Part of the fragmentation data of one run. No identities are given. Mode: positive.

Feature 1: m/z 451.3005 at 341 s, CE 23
weak, below 25%: 74.962 / 294.957 / 306.260 / 330.398
strong, above 25% of base peak: 451.301

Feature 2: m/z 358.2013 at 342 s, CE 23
strong, above 25% of base peak: 145.891 / 358.202

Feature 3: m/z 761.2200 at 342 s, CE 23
weak, below 25%: 299.062 / 301.059 / 432.088 / 504.108 / 505.107 / 506.104 / 742.536 / 743.540 / 761.223
strong, above 25% of base peak: 184.073

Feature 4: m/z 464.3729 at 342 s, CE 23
strong, above 25% of base peak: 51.404 / 92.720 / 98.397 / 115.520 / 118.501 / 123.492 / 128.433 / 134.230 / 344.639

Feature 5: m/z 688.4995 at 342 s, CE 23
strong, above 25% of base peak: 184.074 / 227.128 / 357.068 / 397.222 / 415.234 / 431.087 / 432.087 / 433.084 / 483.368 / 653.461

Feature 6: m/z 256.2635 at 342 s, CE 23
strong, above 25% of base peak: 256.263

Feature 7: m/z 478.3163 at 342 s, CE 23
strong, above 25% of base peak: 74.057 / 194.855 / 249.029 / 257.306 / 294.350 / 302.831

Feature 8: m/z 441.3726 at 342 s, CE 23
weak, below 25%: 51.052 / 54.955 / 67.973 / 110.901 / 125.859 / 173.999
strong, above 25% of base peak: 441.372

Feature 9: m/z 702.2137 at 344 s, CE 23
weak, below 25%: 89.929 / 91.035 / 202.066 / 252.158 / 355.070 / 371.100 / 419.172 / 440.912
strong, above 25% of base peak: 184.073 / 429.089

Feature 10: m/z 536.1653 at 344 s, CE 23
weak, below 25%: 118.000 / 127.860 / 231.875 / 281.052 / 311.029 / 340.239 / 513.107
strong, above 25% of base peak: 299.062 / 415.037

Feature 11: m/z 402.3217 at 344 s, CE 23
strong, above 25% of base peak: 152.924 / 185.856 / 202.942 / 334.982 / 384.336

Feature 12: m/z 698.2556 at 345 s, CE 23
weak, below 25%: 99.111 / 278.052 / 654.071
strong, above 25% of base peak: 102.128 / 184.073 / 221.084 / 239.095 / 295.103 / 299.061 / 369.122

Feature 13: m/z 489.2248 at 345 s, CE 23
weak, below 25%: 125.975 / 135.063 / 193.202 / 253.763 / 258.129 / 381.466 / 418.996 / 433.250 / 467.296
strong, above 25% of base peak: 489.225

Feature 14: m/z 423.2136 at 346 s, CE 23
weak, below 25%: 62.040 / 80.978 / 89.060 / 89.877 / 168.048 / 229.191 / 326.134 / 337.680 / 420.706
strong, above 25% of base peak: 423.214

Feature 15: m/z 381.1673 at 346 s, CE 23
weak, below 25%: 77.004 / 154.191 / 367.162
strong, above 25% of base peak: 381.167

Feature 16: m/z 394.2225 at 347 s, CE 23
strong, above 25% of base peak: 198.114 / 209.117 / 220.126 / 307.254 / 328.265 / 383.718

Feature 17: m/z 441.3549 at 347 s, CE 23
weak, below 25%: 51.977 / 429.365
strong, above 25% of base peak: 441.354

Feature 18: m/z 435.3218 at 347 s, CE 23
strong, above 25% of base peak: 61.040 / 77.951 / 128.147 / 263.089 / 272.079

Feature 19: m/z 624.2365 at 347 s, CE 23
strong, above 25% of base peak: 142.076 / 184.073 / 208.148 / 221.085 / 239.095 / 273.176 / 295.102 / 355.350 / 369.121 / 429.927

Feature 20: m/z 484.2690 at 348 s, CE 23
weak, below 25%: 63.884 / 80.087 / 89.060 / 133.086 / 229.218 / 289.056 / 450.803
strong, above 25% of base peak: 467.357 / 484.275

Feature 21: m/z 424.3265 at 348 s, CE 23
weak, below 25%: 105.013 / 128.094 / 154.066 / 183.209 / 252.062 / 403.929
strong, above 25% of base peak: 424.327

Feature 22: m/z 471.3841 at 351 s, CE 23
strong, above 25% of base peak: 207.216 / 207.808 / 245.863 / 366.699 / 405.323 / 468.729

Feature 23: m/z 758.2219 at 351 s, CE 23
weak, below 25%: 221.084 / 239.095 / 359.029
strong, above 25% of base peak: 184.073 / 281.051 / 299.062 / 355.070 / 415.036 / 429.089 / 503.107

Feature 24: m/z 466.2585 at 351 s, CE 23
strong, above 25% of base peak: 102.087 / 369.261

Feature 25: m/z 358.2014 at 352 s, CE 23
strong, above 25% of base peak: 181.917

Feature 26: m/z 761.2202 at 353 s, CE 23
weak, below 25%: 185.077 / 299.062 / 300.063 / 301.060 / 430.089 / 431.087 / 432.087 / 506.106 / 742.538
strong, above 25% of base peak: 184.073

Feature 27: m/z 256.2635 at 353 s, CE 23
strong, above 25% of base peak: 256.263

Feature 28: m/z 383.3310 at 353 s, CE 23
weak, below 25%: 203.262 / 225.959 / 279.786 / 329.249 / 365.322
strong, above 25% of base peak: 383.333

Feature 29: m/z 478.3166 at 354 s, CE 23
strong, above 25% of base peak: 79.093 / 84.066 / 99.971 / 100.983 / 314.683 / 366.015 / 439.890

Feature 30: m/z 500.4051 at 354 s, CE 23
strong, above 25% of base peak: 111.128 / 202.089 / 476.402 / 480.171

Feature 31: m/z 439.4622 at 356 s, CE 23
strong, above 25% of base peak: 51.158 / 63.509 / 84.205 / 99.218 / 102.536 / 110.115 / 161.628

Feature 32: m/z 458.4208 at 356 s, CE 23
strong, above 25% of base peak: 90.977 / 103.952 / 202.066 / 267.125 / 394.128

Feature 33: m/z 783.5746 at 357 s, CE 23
weak, below 25%: 86.955 / 231.854 / 303.168 / 310.240 / 325.278 / 413.269 / 642.521 / 708.332
strong, above 25% of base peak: 184.073 / 393.298

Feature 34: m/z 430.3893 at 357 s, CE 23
weak, below 25%: 73.047 / 154.946 / 281.171 / 290.256
strong, above 25% of base peak: 342.018 / 359.029 / 360.029 / 361.025

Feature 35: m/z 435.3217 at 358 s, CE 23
strong, above 25% of base peak: 55.916 / 56.926 / 57.934 / 119.153 / 171.039 / 177.973 / 180.136

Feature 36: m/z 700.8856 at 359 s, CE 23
weak, below 25%: 184.073 / 315.088 / 520.505
strong, above 25% of base peak: 314.084 / 700.884

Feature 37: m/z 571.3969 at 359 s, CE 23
weak, below 25%: 133.086 / 218.820 / 223.989 / 284.805 / 506.415 / 524.836
strong, above 25% of base peak: 571.396

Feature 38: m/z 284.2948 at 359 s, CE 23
strong, above 25% of base peak: 284.295

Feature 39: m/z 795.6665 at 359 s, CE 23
weak, below 25%: 208.253 / 612.468 / 613.480 / 737.474
strong, above 25% of base peak: 117.091 / 175.133 / 184.074 / 233.175 / 483.352 / 736.463

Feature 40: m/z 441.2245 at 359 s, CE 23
weak, below 25%: 207.896 / 283.091 / 400.986
strong, above 25% of base peak: 441.225

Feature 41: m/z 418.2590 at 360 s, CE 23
strong, above 25% of base peak: 56.097 / 56.429 / 58.227 / 103.903 / 132.397 / 135.644 / 246.965

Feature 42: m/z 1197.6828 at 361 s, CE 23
weak, below 25%: 336.066 / 884.501 / 884.606 / 885.608 / 1179.673 / 1180.675
strong, above 25% of base peak: 1197.683

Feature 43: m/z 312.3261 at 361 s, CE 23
strong, above 25% of base peak: 312.326

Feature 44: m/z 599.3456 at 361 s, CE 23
weak, below 25%: 264.269 / 315.089 / 354.752 / 479.290 / 552.196 / 590.339 / 590.842
strong, above 25% of base peak: 314.085 / 599.344

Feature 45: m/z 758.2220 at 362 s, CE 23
weak, below 25%: 221.085 / 239.095
strong, above 25% of base peak: 184.073 / 281.051 / 299.062 / 355.070 / 359.028 / 415.037 / 429.088 / 503.107

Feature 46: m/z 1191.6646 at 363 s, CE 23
weak, below 25%: 218.917 / 321.050 / 394.768 / 468.925 / 542.300 / 780.528 / 884.603 / 901.576
strong, above 25% of base peak: 900.577 / 1191.668

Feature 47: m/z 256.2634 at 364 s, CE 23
strong, above 25% of base peak: 256.263

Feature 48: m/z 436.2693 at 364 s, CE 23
strong, above 25% of base peak: 66.959 / 69.084 / 133.063 / 202.066

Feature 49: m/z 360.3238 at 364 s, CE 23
strong, above 25% of base peak: 360.324

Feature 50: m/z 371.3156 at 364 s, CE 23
weak, below 25%: 67.999 / 92.957 / 96.125 / 124.089 / 163.954 / 187.833 / 188.806 / 235.913
strong, above 25% of base peak: 91.057 / 355.070

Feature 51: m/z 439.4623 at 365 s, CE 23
strong, above 25% of base peak: 71.014 / 136.863 / 216.815 / 238.002 / 286.068 / 304.177

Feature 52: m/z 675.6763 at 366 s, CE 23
weak, below 25%: 185.077 / 338.342
strong, above 25% of base peak: 184.073

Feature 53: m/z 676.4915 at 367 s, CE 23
weak, below 25%: 676.491
strong, above 25% of base peak: 184.073

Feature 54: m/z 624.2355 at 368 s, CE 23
strong, above 25% of base peak: 103.129 / 123.139 / 184.073 / 221.084 / 239.094 / 295.104 / 426.862 / 457.529 / 459.705 / 593.254

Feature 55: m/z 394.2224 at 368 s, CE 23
strong, above 25% of base peak: 80.998 / 87.940 / 91.090 / 230.738 / 267.084 / 291.250

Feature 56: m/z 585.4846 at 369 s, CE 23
strong, above 25% of base peak: 89.060 / 100.877 / 102.865 / 108.083 / 109.082 / 121.968 / 133.086 / 338.830 / 397.331 / 549.579

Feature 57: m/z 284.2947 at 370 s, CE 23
strong, above 25% of base peak: 284.295

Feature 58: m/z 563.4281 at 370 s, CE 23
weak, below 25%: 397.329
strong, above 25% of base peak: 563.427

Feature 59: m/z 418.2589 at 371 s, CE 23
strong, above 25% of base peak: 56.048 / 73.894 / 333.949 / 348.360

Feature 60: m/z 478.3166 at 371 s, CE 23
strong, above 25% of base peak: 62.993 / 68.927 / 86.048 / 134.983 / 169.838 / 238.190 / 273.976 / 293.752 / 313.155 / 422.012

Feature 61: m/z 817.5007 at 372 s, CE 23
weak, below 25%: 202.089 / 222.013 / 313.274 / 407.257 / 459.247 / 479.217
strong, above 25% of base peak: 184.073 / 433.233 / 505.232 / 817.494

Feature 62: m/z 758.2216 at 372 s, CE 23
weak, below 25%: 239.095 / 281.051 / 617.512
strong, above 25% of base peak: 184.073 / 299.062 / 355.070 / 359.028 / 415.037 / 429.088 / 503.107

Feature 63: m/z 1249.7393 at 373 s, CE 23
weak, below 25%: 884.608
strong, above 25% of base peak: 1249.738

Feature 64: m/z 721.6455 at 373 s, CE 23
weak, below 25%: 184.073 / 185.078 / 380.315 / 467.359 / 662.453
strong, above 25% of base peak: 721.645

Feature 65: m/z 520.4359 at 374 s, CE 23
strong, above 25% of base peak: 78.939 / 102.128 / 246.718 / 395.656 / 520.443

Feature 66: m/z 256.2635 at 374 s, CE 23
strong, above 25% of base peak: 256.263

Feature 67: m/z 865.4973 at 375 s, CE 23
weak, below 25%: 184.073 / 463.218 / 509.202
strong, above 25% of base peak: 865.496

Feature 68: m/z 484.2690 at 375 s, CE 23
weak, below 25%: 77.991 / 202.066 / 222.741 / 314.011
strong, above 25% of base peak: 484.275

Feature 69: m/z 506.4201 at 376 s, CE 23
strong, above 25% of base peak: 72.999 / 113.879 / 264.294 / 379.392

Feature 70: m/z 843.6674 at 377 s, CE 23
weak, below 25%: 184.073 / 222.014 / 339.289 / 407.255 / 447.259 / 506.235 / 559.384
strong, above 25% of base peak: 459.248 / 505.232

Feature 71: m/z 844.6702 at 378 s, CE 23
weak, below 25%: 184.073 / 407.256 / 408.260 / 507.244 / 559.385 / 560.388
strong, above 25% of base peak: 459.248 / 460.251 / 505.232 / 506.236

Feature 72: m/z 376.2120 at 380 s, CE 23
strong, above 25% of base peak: 70.893 / 253.758 / 356.253 / 361.304 / 365.027 / 376.214

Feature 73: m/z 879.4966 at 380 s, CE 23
weak, below 25%: 286.990
strong, above 25% of base peak: 879.496

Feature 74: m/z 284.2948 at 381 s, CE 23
strong, above 25% of base peak: 284.295

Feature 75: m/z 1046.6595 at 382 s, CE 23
weak, below 25%: 884.603
strong, above 25% of base peak: 1046.659

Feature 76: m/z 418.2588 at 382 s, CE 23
strong, above 25% of base peak: 61.867 / 77.419 / 78.767 / 87.907 / 100.408 / 159.703 / 181.354 / 213.557 / 282.323 / 366.636

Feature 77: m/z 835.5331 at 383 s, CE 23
weak, below 25%: 121.893 / 268.169 / 317.774
strong, above 25% of base peak: 184.074 / 202.089 / 266.004 / 655.570

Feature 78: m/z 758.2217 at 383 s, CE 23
weak, below 25%: 239.095
strong, above 25% of base peak: 184.073 / 281.051 / 299.062 / 355.070 / 359.028 / 415.036 / 429.089 / 503.107 / 700.489

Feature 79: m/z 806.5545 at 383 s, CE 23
weak, below 25%: 185.077 / 738.506
strong, above 25% of base peak: 184.073

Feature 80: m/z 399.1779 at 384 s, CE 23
weak, below 25%: 64.040 / 66.931 / 69.070 / 116.107 / 131.094 / 134.118 / 380.353 / 381.356
strong, above 25% of base peak: 399.178

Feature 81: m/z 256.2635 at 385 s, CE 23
strong, above 25% of base peak: 256.263

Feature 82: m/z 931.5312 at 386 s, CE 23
weak, below 25%: 286.990 / 287.993 / 649.519 / 672.502 / 689.506
strong, above 25% of base peak: 283.019 / 671.500 / 931.525

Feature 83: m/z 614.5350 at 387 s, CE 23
strong, above 25% of base peak: 73.900 / 124.120 / 210.115 / 292.937 / 329.702 / 357.068 / 415.255 / 425.367 / 546.284

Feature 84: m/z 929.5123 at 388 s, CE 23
weak, below 25%: 286.990 / 793.487
strong, above 25% of base peak: 929.512

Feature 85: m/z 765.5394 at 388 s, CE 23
weak, below 25%: 102.128 / 202.066 / 597.488 / 615.663 / 638.454 / 642.426 / 759.848
strong, above 25% of base peak: 184.073 / 192.003 / 697.527

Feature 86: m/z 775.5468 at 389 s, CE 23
weak, below 25%: 185.077 / 592.443
strong, above 25% of base peak: 184.073 / 339.290

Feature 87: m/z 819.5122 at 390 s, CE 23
weak, below 25%: 184.073 / 463.218 / 481.230 / 692.432 / 751.506
strong, above 25% of base peak: 819.511

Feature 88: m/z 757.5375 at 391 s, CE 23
weak, below 25%: 221.084
strong, above 25% of base peak: 184.073 / 207.998 / 281.051 / 299.062 / 355.070 / 359.029 / 415.037 / 429.089 / 503.108

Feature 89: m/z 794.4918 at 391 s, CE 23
weak, below 25%: 184.073 / 543.438
strong, above 25% of base peak: 667.430 / 726.504

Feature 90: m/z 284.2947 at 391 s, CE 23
strong, above 25% of base peak: 284.295

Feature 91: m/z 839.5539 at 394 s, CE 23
weak, below 25%: 405.276 / 410.888 / 667.433
strong, above 25% of base peak: 102.055 / 105.114 / 184.074 / 192.003 / 623.501 / 754.527

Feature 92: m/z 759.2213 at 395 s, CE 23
strong, above 25% of base peak: 184.073 / 281.051 / 299.062 / 300.062 / 356.071 / 416.037 / 429.089 / 430.089 / 503.109 / 504.107

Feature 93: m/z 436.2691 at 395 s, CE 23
strong, above 25% of base peak: 51.716 / 54.222 / 55.279 / 80.085 / 86.519 / 95.569 / 158.893 / 171.296 / 183.493 / 271.045

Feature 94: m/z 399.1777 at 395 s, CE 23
weak, below 25%: 60.895 / 64.923 / 66.005 / 98.096 / 116.107 / 134.118 / 265.843 / 380.351 / 381.357
strong, above 25% of base peak: 399.178

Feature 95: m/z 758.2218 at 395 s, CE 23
weak, below 25%: 207.998 / 239.095
strong, above 25% of base peak: 184.073 / 281.051 / 299.062 / 355.070 / 359.028 / 415.037 / 429.089 / 503.107

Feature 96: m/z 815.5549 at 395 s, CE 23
weak, below 25%: 89.037 / 436.695 / 469.018 / 476.313 / 543.022 / 546.529 / 667.429
strong, above 25% of base peak: 184.073 / 192.003 / 769.490

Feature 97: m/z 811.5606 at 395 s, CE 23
weak, below 25%: 184.073 / 543.437 / 625.521 / 626.521 / 667.431 / 694.447 / 727.510
strong, above 25% of base peak: 726.504 / 753.523

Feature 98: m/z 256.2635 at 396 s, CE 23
strong, above 25% of base peak: 256.263

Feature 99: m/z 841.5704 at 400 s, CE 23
weak, below 25%: 102.055 / 192.004 / 497.130 / 577.521 / 650.522
strong, above 25% of base peak: 184.074 / 266.004 / 625.522 / 693.448 / 752.520

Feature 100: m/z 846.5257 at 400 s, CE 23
weak, below 25%: 625.517 / 647.500 / 745.477
strong, above 25% of base peak: 222.014 / 846.527

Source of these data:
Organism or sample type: Homo sapiens
Instrument: Thermo Orbitrap Exploris 240
Preparation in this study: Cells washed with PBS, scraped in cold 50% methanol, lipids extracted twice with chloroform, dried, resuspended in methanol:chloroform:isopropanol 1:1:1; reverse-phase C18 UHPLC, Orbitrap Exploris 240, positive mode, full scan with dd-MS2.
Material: cultured fibroblast cells
Strain: HFF-hTERT fibroblasts
Treatment: mock infection
Time: 48 hours post infection
Run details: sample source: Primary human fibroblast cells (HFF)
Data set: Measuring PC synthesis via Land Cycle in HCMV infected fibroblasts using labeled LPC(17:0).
